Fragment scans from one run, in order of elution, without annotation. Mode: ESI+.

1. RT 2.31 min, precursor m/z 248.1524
96.081 <6>
97.064 <5>
107.049 <5>
112.112 <30>
113.071 <5>
119.053 <15>
123.042 <5>
131.050 <6>
155.118 <45>
156.116 <4>
177.019 <4>
179.084 <8>
181.065 <5>
182.071 <5>
197.007 <5>
198.089 <6>
209.055 <6>
210.065 <14>
212.174 <8>
213.093 <4>
223.059 <5>
225.092 <100>
226.093 <24>
227.086 <5>
227.145 <5>
229.203 <32>
230.205 <11>
248.154 <74>

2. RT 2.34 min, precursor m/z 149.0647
105.034 <100>
107.087 <15>
117.980 <15>
121.028 <19>
121.065 <68>
122.017 <13>
122.064 <15>
126.013 <12>
131.000 <13>
132.000 <14>
139.025 <15>
140.950 <19>

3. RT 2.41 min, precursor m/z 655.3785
198.119 <5>
279.126 <6>
284.030 <5>
297.119 <6>
337.107 <65>
338.106 <100>
338.212 <5>
339.113 <13>
339.202 <6>
343.185 <5>
347.706 <5>
358.215 <6>
359.074 <6>
370.904 <7>
389.325 <7>
432.516 <5>
452.521 <6>
476.519 <6>
479.710 <7>
482.073 <5>
517.693 <8>
517.906 <6>
522.090 <6>
530.114 <6>
548.715 <8>
652.407 <7>
653.027 <5>
655.380 <58>

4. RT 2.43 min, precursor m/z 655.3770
140.958 <6>
172.133 <6>
173.045 <5>
228.936 <7>
243.153 <11>
262.851 <5>
283.131 <10>
297.078 <9>
302.968 <7>
337.104 <100>
338.108 <79>
339.063 <9>
339.109 <47>
340.199 <8>
353.166 <6>
357.216 <6>
390.881 <5>
405.324 <7>
434.048 <7>
441.424 <5>
449.503 <8>
457.065 <5>
479.443 <6>
487.940 <6>
532.954 <8>
540.593 <7>
637.397 <8>
655.376 <27>

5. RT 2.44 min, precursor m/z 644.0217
97.989 <10>
149.054 <6>
182.993 <10>
196.079 <8>
236.118 <7>
241.128 <7>
305.135 <7>
315.131 <9>
323.143 <7>
386.094 <7>
393.130 <9>
396.692 <7>
427.023 <7>
442.794 <7>
461.089 <8>
461.657 <8>
474.943 <7>
479.002 <13>
485.002 <7>
490.962 <9>
502.769 <8>
515.027 <9>
571.974 <11>
573.128 <7>
581.706 <10>
586.009 <9>
636.852 <7>
644.012 <100>

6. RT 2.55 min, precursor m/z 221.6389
100.073 <2>
107.048 <100>
108.052 <3>
121.063 <2>
122.102 <2>
133.032 <3>
147.046 <2>
147.168 <4>
156.010 <2>
161.006 <3>
162.102 <3>
165.020 <4>
180.982 <4>
206.116 <39>
207.123 <4>
215.017 <3>

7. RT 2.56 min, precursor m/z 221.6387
90.970 <5>
100.078 <14>
107.012 <4>
107.048 <100>
108.038 <3>
108.054 <6>
112.113 <3>
121.064 <13>
142.052 <4>
149.057 <5>
161.063 <2>
163.114 <4>
165.024 <3>
168.129 <3>
178.084 <4>
191.020 <3>
204.780 <3>
205.133 <3>
206.116 <62>
207.117 <8>
208.126 <3>
210.903 <2>
219.033 <4>
220.097 <3>

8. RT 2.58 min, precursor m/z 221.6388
79.056 <2>
88.074 <3>
107.005 <3>
107.015 <3>
107.049 <100>
108.050 <4>
121.065 <6>
122.060 <2>
142.065 <2>
149.061 <5>
176.044 <3>
198.918 <3>
199.014 <3>
199.062 <2>
199.096 <2>
206.117 <48>
207.117 <2>
217.102 <2>
218.011 <2>

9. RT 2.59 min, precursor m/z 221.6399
93.069 <7>
103.049 <8>
105.034 <8>
107.049 <100>
108.051 <24>
115.054 <8>
119.999 <14>
120.083 <6>
121.063 <13>
125.059 <5>
129.077 <7>
147.094 <7>
149.061 <8>
153.981 <7>
154.939 <6>
157.020 <7>
162.940 <8>
185.003 <7>
185.126 <6>
195.019 <10>
198.003 <8>
199.003 <6>
203.073 <5>
206.118 <27>
207.122 <5>

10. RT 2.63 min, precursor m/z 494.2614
113.070 <2>
133.086 <3>
136.077 <3>
181.031 <6>
182.027 <3>
213.031 <3>
223.047 <3>
254.064 <2>
268.004 <2>
270.913 <2>
277.156 <3>
282.062 <2>
322.080 <2>
327.114 <4>
336.097 <3>
337.106 <12>
338.717 <4>
339.196 <3>
356.082 <2>
359.027 <3>
371.093 <2>
388.173 <2>
416.038 <3>
473.142 <2>
479.298 <4>
489.496 <2>
491.299 <3>
494.262 <100>

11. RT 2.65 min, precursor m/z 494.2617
120.081 <8>
129.101 <4>
132.015 <4>
140.069 <7>
181.025 <30>
182.024 <8>
188.985 <4>
191.102 <4>
202.049 <4>
208.949 <5>
211.097 <5>
213.086 <9>
234.123 <4>
245.127 <5>
247.133 <4>
337.101 <21>
338.109 <6>
342.193 <4>
360.098 <6>
366.120 <4>
370.132 <4>
375.027 <4>
385.020 <4>
407.065 <8>
455.103 <4>
461.061 <4>
491.194 <4>
494.260 <100>

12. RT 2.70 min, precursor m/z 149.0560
91.054 <3>
105.033 <21>
115.025 <3>
124.033 <5>
126.976 <5>
130.076 <3>
147.038 <3>
149.058 <100>

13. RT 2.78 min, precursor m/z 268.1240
105.030 <9>
125.024 <8>
130.066 <7>
134.061 <6>
135.051 <5>
136.064 <10>
142.062 <8>
145.071 <5>
168.040 <6>
177.026 <5>
182.049 <21>
185.047 <12>
190.035 <7>
194.046 <9>
196.040 <5>
200.095 <10>
202.994 <9>
208.049 <5>
221.034 <7>
235.074 <6>
240.056 <7>
249.157 <7>
250.115 <10>
252.176 <9>
253.218 <7>
257.019 <8>
264.774 <7>
268.126 <100>

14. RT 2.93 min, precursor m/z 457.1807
121.084 <7>
152.068 <6>
162.950 <8>
164.067 <6>
187.030 <8>
213.109 <10>
225.938 <6>
244.086 <9>
261.102 <8>
262.005 <6>
271.086 <6>
282.098 <7>
297.056 <6>
319.008 <6>
332.099 <100>
332.761 <7>
333.105 <26>
342.112 <6>
362.065 <9>
373.677 <6>
374.009 <7>
399.943 <7>
408.238 <7>
414.452 <6>
417.095 <7>
424.910 <6>
431.950 <6>
457.186 <9>

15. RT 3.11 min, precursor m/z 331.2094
105.036 <3>
124.091 <2>
134.060 <3>
149.027 <4>
149.060 <100>
149.976 <4>
150.066 <6>
201.084 <3>
206.028 <2>
210.955 <2>
219.022 <3>
237.105 <3>
329.194 <5>
331.211 <52>

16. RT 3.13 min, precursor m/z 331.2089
105.036 <8>
149.017 <4>
149.059 <100>
150.064 <4>
172.067 <2>
192.100 <2>
263.037 <3>
289.154 <3>
301.165 <3>
307.034 <3>
308.162 <3>
329.192 <5>
331.210 <76>

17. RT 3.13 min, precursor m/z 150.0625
81.069 <13>
97.992 <15>
105.034 <100>
106.028 <11>
110.013 <16>
121.036 <17>
126.016 <10>
127.000 <16>
128.015 <12>
130.028 <16>
132.003 <8>
148.054 <17>
150.059 <24>

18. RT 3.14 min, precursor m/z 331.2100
105.034 <2>
119.083 <3>
126.091 <2>
149.060 <93>
150.066 <6>
151.105 <2>
160.074 <2>
229.127 <2>
250.065 <2>
263.061 <2>
273.093 <2>
284.948 <2>
294.104 <3>
301.131 <2>
315.124 <3>
329.194 <13>
331.209 <100>

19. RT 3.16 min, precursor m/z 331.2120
105.035 <5>
110.069 <2>
113.066 <2>
132.104 <2>
135.006 <2>
146.102 <2>
149.059 <87>
150.064 <7>
187.000 <2>
191.036 <2>
195.014 <3>
197.014 <4>
205.106 <2>
234.002 <2>
261.039 <2>
270.131 <2>
273.011 <2>
283.789 <2>
307.116 <2>
312.111 <2>
324.679 <2>
329.196 <12>
331.210 <100>

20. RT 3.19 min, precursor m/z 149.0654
89.059 <9>
99.005 <11>
105.034 <100>
106.036 <22>
128.025 <18>
144.978 <9>

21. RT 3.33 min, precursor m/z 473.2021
136.936 <7>
159.011 <6>
185.064 <6>
187.136 <7>
197.112 <6>
199.098 <6>
201.004 <5>
209.004 <6>
233.148 <5>
261.107 <6>
267.945 <6>
291.066 <5>
330.043 <6>
331.110 <6>
335.039 <7>
358.683 <6>
360.019 <6>
386.010 <6>
414.217 <5>
417.746 <5>
436.102 <8>
437.459 <6>
438.038 <6>
443.105 <5>
452.009 <7>
470.283 <6>
470.931 <6>
473.198 <100>

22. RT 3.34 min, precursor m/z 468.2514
100.078 <10>
128.084 <7>
132.104 <9>
154.025 <8>
155.072 <8>
159.083 <9>
226.160 <14>
239.053 <7>
239.150 <8>
259.991 <10>
283.107 <8>
285.161 <8>
296.969 <14>
328.184 <11>
343.156 <11>
343.187 <18>
343.421 <8>
344.145 <12>
344.179 <100>
345.157 <12>
353.242 <10>
363.016 <10>
404.700 <11>
422.983 <10>
423.262 <13>
465.173 <8>
465.965 <11>
468.251 <60>

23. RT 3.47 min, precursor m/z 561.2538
80.051 <3>
84.073 <3>
123.051 <3>
138.046 <3>
161.052 <3>
182.077 <3>
187.092 <3>
197.014 <3>
249.051 <3>
251.130 <3>
258.958 <3>
269.310 <4>
273.216 <3>
276.069 <5>
284.098 <4>
286.008 <3>
331.299 <4>
337.108 <4>
390.391 <3>
410.218 <3>
416.111 <3>
425.383 <3>
431.117 <4>
433.161 <3>
434.290 <4>
538.957 <4>
559.403 <3>
561.256 <100>

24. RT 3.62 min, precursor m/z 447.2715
88.036 <5>
105.039 <8>
123.090 <7>
128.068 <8>
141.161 <5>
157.090 <6>
167.074 <8>
206.928 <7>
214.085 <7>
229.075 <5>
246.083 <5>
247.177 <5>
266.977 <6>
288.698 <8>
302.096 <5>
324.143 <6>
354.962 <5>
379.695 <10>
386.141 <9>
387.056 <5>
399.119 <5>
407.056 <5>
412.140 <8>
430.332 <100>
435.134 <6>
445.196 <6>
445.235 <15>
447.274 <46>

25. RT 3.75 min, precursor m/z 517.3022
105.070 <7>
121.099 <6>
126.025 <9>
143.087 <6>
151.117 <5>
159.114 <7>
161.118 <5>
203.766 <6>
208.068 <13>
215.179 <5>
227.143 <6>
227.178 <6>
239.182 <8>
300.129 <6>
337.109 <6>
337.210 <7>
337.255 <45>
338.255 <11>
345.146 <5>
364.039 <5>
434.078 <6>
462.269 <100>
463.263 <33>
464.276 <16>
480.282 <42>
481.291 <8>
498.300 <10>
499.291 <8>

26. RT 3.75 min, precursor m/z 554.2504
126.025 <8>
163.978 <7>
169.104 <8>
179.003 <6>
188.123 <7>
190.967 <6>
201.054 <6>
210.136 <7>
260.203 <6>
270.930 <7>
314.022 <10>
331.063 <7>
337.109 <6>
338.121 <6>
361.015 <6>
372.988 <8>
435.291 <9>
439.249 <7>
441.102 <7>
448.018 <7>
463.778 <6>
493.091 <6>
500.213 <38>
501.221 <13>
502.262 <6>
519.226 <10>
537.233 <7>
554.247 <100>

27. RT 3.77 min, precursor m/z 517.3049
119.047 <5>
126.022 <22>
131.080 <10>
133.097 <4>
157.099 <4>
161.130 <7>
171.119 <5>
183.118 <8>
199.145 <11>
209.134 <6>
210.141 <4>
213.167 <12>
227.147 <12>
227.181 <6>
248.093 <10>
293.228 <6>
319.239 <5>
337.106 <7>
337.252 <14>
339.234 <4>
462.270 <100>
463.273 <28>
480.275 <35>
481.282 <8>
482.274 <7>
498.292 <11>
514.385 <7>
515.284 <6>

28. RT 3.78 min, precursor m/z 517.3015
110.122 <5>
126.022 <18>
133.103 <6>
145.101 <11>
159.117 <12>
171.117 <7>
187.145 <10>
201.164 <8>
208.064 <20>
209.135 <8>
227.143 <28>
227.178 <6>
236.957 <5>
237.172 <6>
241.153 <7>
262.114 <6>
319.029 <5>
319.247 <10>
337.253 <27>
368.199 <6>
462.268 <100>
463.273 <29>
464.278 <13>
480.274 <36>
481.266 <10>
482.283 <7>
498.295 <19>
515.247 <5>

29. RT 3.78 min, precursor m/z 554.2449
149.060 <8>
149.126 <6>
159.014 <7>
181.076 <6>
227.071 <6>
239.099 <7>
250.143 <6>
262.931 <9>
274.964 <8>
277.228 <6>
297.144 <7>
333.392 <9>
335.153 <7>
343.167 <7>
344.213 <7>
370.167 <10>
371.107 <7>
398.194 <7>
405.986 <7>
437.712 <10>
442.102 <7>
457.330 <8>
473.242 <6>
500.211 <12>
521.285 <7>
521.592 <7>
536.234 <11>
554.246 <100>

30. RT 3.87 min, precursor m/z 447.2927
86.097 <13>
117.072 <6>
128.070 <5>
130.069 <6>
149.056 <5>
157.061 <5>
190.051 <7>
206.960 <7>
208.051 <6>
219.124 <5>
221.069 <7>
227.188 <8>
271.164 <6>
286.183 <5>
305.052 <5>
310.248 <6>
337.114 <6>
347.045 <6>
375.277 <6>
391.061 <7>
398.202 <10>
409.064 <13>
420.512 <6>
421.003 <6>
439.151 <6>
439.207 <7>
445.237 <9>
447.295 <100>

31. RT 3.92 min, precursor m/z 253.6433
79.052 <10>
81.067 <8>
93.953 <14>
105.069 <22>
122.066 <10>
127.057 <9>
133.112 <14>
135.120 <10>
148.124 <9>
167.066 <9>
169.074 <12>
177.083 <21>
177.130 <14>
178.079 <20>
183.087 <10>
184.092 <9>
186.099 <16>
196.099 <18>
206.118 <10>
211.123 <10>
224.128 <58>
225.128 <9>
226.123 <11>
233.127 <28>
240.066 <9>
242.135 <100>
251.105 <12>
251.137 <18>

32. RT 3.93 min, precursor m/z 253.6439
81.069 <15>
105.069 <10>
115.979 <9>
117.029 <14>
119.088 <11>
131.087 <11>
147.121 <13>
163.132 <10>
166.085 <19>
175.013 <13>
178.079 <9>
182.040 <12>
184.102 <11>
187.048 <15>
190.083 <11>
203.109 <14>
203.163 <10>
211.119 <23>
220.875 <9>
223.207 <11>
224.122 <61>
233.129 <19>
234.134 <12>
235.864 <11>
238.080 <10>
241.130 <11>
242.139 <100>
250.131 <13>

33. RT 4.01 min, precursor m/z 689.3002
78.042 <5>
105.052 <5>
140.079 <5>
149.023 <5>
179.023 <4>
183.144 <4>
185.084 <4>
217.984 <4>
319.134 <4>
337.097 <4>
356.865 <7>
432.198 <4>
452.786 <6>
497.177 <5>
507.248 <4>
512.889 <4>
549.277 <4>
549.490 <5>
550.118 <4>
565.184 <5>
567.220 <4>
576.629 <4>
579.541 <5>
583.232 <7>
605.173 <4>
625.660 <4>
687.435 <5>
689.301 <100>

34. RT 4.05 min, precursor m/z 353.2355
86.093 <100>
119.084 <56>
126.087 <39>
133.096 <42>
135.103 <39>
139.112 <44>
145.099 <53>
146.107 <42>
163.107 <40>
167.099 <51>
169.010 <42>
169.100 <56>
189.166 <39>
192.075 <47>
196.110 <42>
199.148 <60>
210.027 <42>
228.128 <49>
252.932 <42>
253.158 <68>
259.162 <67>
289.227 <68>
298.913 <51>
306.753 <63>
319.239 <40>
336.877 <40>
346.061 <53>
351.729 <44>

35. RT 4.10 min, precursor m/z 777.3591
127.116 <9>
216.067 <7>
218.915 <7>
257.075 <9>
273.936 <9>
310.020 <6>
325.260 <9>
337.940 <9>
365.066 <7>
379.881 <7>
404.079 <11>
422.794 <9>
510.002 <8>
514.407 <7>
520.953 <7>
521.846 <12>
565.185 <7>
567.131 <8>
607.565 <9>
621.252 <8>
646.305 <7>
646.418 <9>
714.500 <7>
724.471 <8>
739.173 <7>
774.289 <7>
774.780 <9>
777.356 <100>

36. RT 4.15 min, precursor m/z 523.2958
81.071 <11>
84.043 <10>
102.058 <10>
123.114 <9>
189.103 <10>
199.150 <10>
201.159 <24>
206.086 <9>
215.118 <11>
227.147 <9>
256.120 <10>
259.005 <10>
274.133 <26>
398.209 <100>
399.222 <40>
442.753 <9>
443.772 <11>
451.974 <9>
469.011 <9>
471.295 <12>
484.302 <9>
486.307 <12>
491.354 <9>
504.297 <12>
505.296 <13>
520.238 <9>
521.280 <14>
523.300 <25>

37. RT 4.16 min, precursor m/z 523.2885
83.021 <6>
107.050 <6>
114.092 <6>
128.102 <7>
168.093 <7>
175.038 <7>
203.126 <6>
207.067 <6>
216.100 <6>
274.094 <7>
274.133 <12>
282.982 <6>
312.183 <6>
337.115 <10>
357.121 <7>
398.208 <100>
399.214 <10>
402.880 <7>
410.155 <7>
426.254 <7>
431.243 <7>
449.130 <6>
461.153 <7>
485.384 <11>
500.215 <10>
521.337 <8>
521.394 <12>
523.291 <31>

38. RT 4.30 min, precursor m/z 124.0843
83.062 <6>
93.046 <6>
124.088 <100>

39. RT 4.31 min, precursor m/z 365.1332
125.096 <3>
140.066 <5>
172.087 <4>
175.128 <4>
192.095 <4>
197.010 <5>
209.968 <5>
222.048 <4>
225.041 <5>
237.153 <4>
244.114 <4>
249.117 <5>
269.027 <6>
280.087 <4>
282.042 <4>
287.159 <4>
307.007 <4>
313.010 <5>
319.034 <4>
331.220 <5>
333.016 <4>
337.170 <6>
345.102 <5>
347.764 <5>
348.918 <5>
360.692 <5>
363.112 <5>
365.138 <100>

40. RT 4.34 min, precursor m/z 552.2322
147.117 <14>
158.105 <9>
187.151 <10>
324.108 <9>
363.091 <8>
395.230 <22>
396.225 <15>
397.268 <10>
411.114 <10>
413.241 <57>
414.242 <30>
431.253 <18>
432.254 <11>
449.268 <12>
450.268 <10>
493.165 <9>
493.201 <32>
493.534 <9>
511.206 <54>
513.206 <14>
514.214 <11>
529.221 <100>
529.547 <16>
530.215 <35>
531.216 <23>
533.199 <9>
547.225 <11>
552.235 <17>

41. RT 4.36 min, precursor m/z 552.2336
79.057 <5>
131.009 <4>
201.172 <4>
251.093 <5>
269.103 <7>
272.994 <5>
307.019 <5>
337.092 <4>
395.225 <20>
396.228 <6>
397.273 <5>
413.197 <4>
413.238 <63>
414.238 <13>
415.244 <6>
431.245 <21>
432.255 <10>
449.264 <6>
493.195 <21>
494.206 <8>
494.391 <5>
501.129 <5>
511.210 <33>
512.213 <5>
513.201 <7>
529.218 <100>
530.225 <34>
531.209 <7>

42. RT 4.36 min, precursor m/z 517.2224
83.087 <7>
97.062 <4>
142.939 <100>
160.949 <10>
163.075 <9>
183.075 <5>
187.050 <6>
195.092 <5>
212.114 <5>
217.163 <6>
219.080 <5>
229.111 <5>
263.917 <5>
296.174 <4>
306.075 <6>
340.163 <8>
355.202 <5>
358.283 <6>
381.195 <4>
396.810 <6>
407.855 <6>
426.659 <7>
430.172 <4>
453.064 <6>
476.191 <4>
503.373 <6>
515.352 <5>
517.223 <50>

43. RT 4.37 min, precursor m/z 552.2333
133.103 <5>
136.920 <5>
154.931 <4>
177.156 <4>
201.167 <5>
231.075 <5>
258.228 <4>
269.114 <6>
339.119 <4>
395.228 <27>
407.054 <7>
413.238 <44>
414.244 <11>
415.240 <4>
431.252 <32>
432.248 <4>
493.200 <32>
494.206 <14>
495.197 <4>
511.162 <6>
511.208 <42>
512.210 <12>
513.205 <7>
529.217 <100>
530.215 <17>
531.211 <14>
533.217 <4>
547.222 <5>

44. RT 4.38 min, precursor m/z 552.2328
133.101 <3>
161.134 <3>
190.955 <4>
202.169 <3>
223.087 <3>
255.096 <4>
347.189 <4>
367.071 <5>
395.233 <15>
396.237 <4>
411.221 <4>
413.240 <50>
414.242 <8>
418.126 <3>
431.249 <18>
432.259 <11>
449.266 <3>
455.325 <3>
493.206 <16>
494.201 <7>
495.192 <3>
511.207 <26>
512.207 <12>
529.217 <100>
530.168 <4>
530.220 <33>
531.215 <10>
547.237 <3>

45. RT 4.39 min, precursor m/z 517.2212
105.071 <4>
142.938 <100>
144.946 <5>
160.951 <12>
182.126 <5>
211.146 <4>
221.156 <6>
225.127 <4>
255.094 <4>
261.081 <4>
283.239 <4>
311.065 <5>
337.106 <4>
357.284 <7>
374.118 <6>
398.225 <5>
400.085 <5>
401.358 <6>
409.166 <5>
414.221 <6>
437.755 <5>
446.296 <5>
474.686 <5>
497.211 <4>
514.313 <5>
514.415 <6>
515.393 <5>
517.224 <50>

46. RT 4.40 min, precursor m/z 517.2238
130.058 <6>
132.101 <6>
142.939 <100>
143.075 <6>
144.938 <9>
145.098 <7>
173.137 <6>
175.154 <6>
217.061 <10>
228.132 <6>
231.191 <7>
244.170 <6>
263.135 <6>
271.156 <6>
310.127 <6>
318.100 <7>
327.200 <5>
349.282 <6>
355.281 <8>
356.298 <6>
367.207 <7>
402.673 <5>
407.101 <7>
452.218 <5>
477.193 <5>
509.744 <6>
514.219 <6>
517.221 <41>

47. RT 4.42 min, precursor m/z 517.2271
81.070 <6>
113.071 <6>
133.025 <7>
138.134 <5>
140.069 <6>
140.951 <6>
142.940 <100>
144.934 <6>
160.938 <6>
193.117 <6>
195.140 <7>
265.139 <8>
267.009 <7>
270.122 <6>
300.089 <8>
313.255 <5>
326.106 <8>
330.963 <6>
337.038 <6>
339.962 <8>
372.114 <5>
374.160 <9>
487.515 <5>
495.287 <8>
503.341 <8>
514.399 <11>
515.266 <5>
517.221 <56>

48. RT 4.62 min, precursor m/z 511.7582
106.032 <3>
119.085 <4>
135.114 <4>
147.119 <4>
173.135 <6>
175.148 <4>
219.021 <5>
279.037 <9>
280.060 <4>
293.022 <5>
335.032 <4>
355.279 <4>
365.132 <3>
425.103 <11>
481.093 <9>
482.093 <9>
491.203 <3>
491.246 <9>
491.459 <3>
491.479 <4>
491.738 <7>
492.324 <4>
500.249 <100>
500.320 <3>
500.752 <50>
501.254 <14>
501.747 <7>
511.751 <8>

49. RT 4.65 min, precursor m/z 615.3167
146.057 <12>
166.887 <7>
180.103 <14>
188.074 <10>
202.082 <35>
211.024 <8>
272.996 <6>
303.153 <9>
313.155 <81>
314.154 <17>
325.157 <40>
326.158 <14>
337.002 <8>
353.130 <6>
357.177 <7>
367.168 <15>
413.232 <13>
421.278 <6>
431.247 <6>
468.256 <8>
491.239 <6>
511.208 <18>
529.217 <10>
536.300 <6>
552.220 <8>
555.265 <8>
613.325 <8>
615.324 <100>

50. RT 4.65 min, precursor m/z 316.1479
102.092 <2>
105.035 <10>
106.039 <3>
109.099 <2>
124.079 <3>
149.061 <100>
150.064 <8>
180.101 <18>
181.106 <3>
182.051 <2>
196.065 <6>
201.118 <2>
222.044 <4>
240.057 <9>
241.066 <3>
249.053 <3>
258.068 <2>
299.027 <2>
299.093 <3>
303.176 <7>

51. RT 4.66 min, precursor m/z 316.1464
105.033 <7>
124.078 <4>
139.093 <2>
149.060 <100>
150.065 <13>
151.069 <2>
180.102 <17>
181.102 <3>
183.113 <2>
222.042 <2>
224.062 <3>
240.054 <7>
247.073 <2>
303.168 <8>

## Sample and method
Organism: Homo sapiens
MS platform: impact
Sample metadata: clinical group: healthy; extract: ethanol-water (9:1); method: C18 reverse phase, ESI positive, Maxis Impact HD; time: day 6; material: feces
Title: Malawi Legume Study
MassIVE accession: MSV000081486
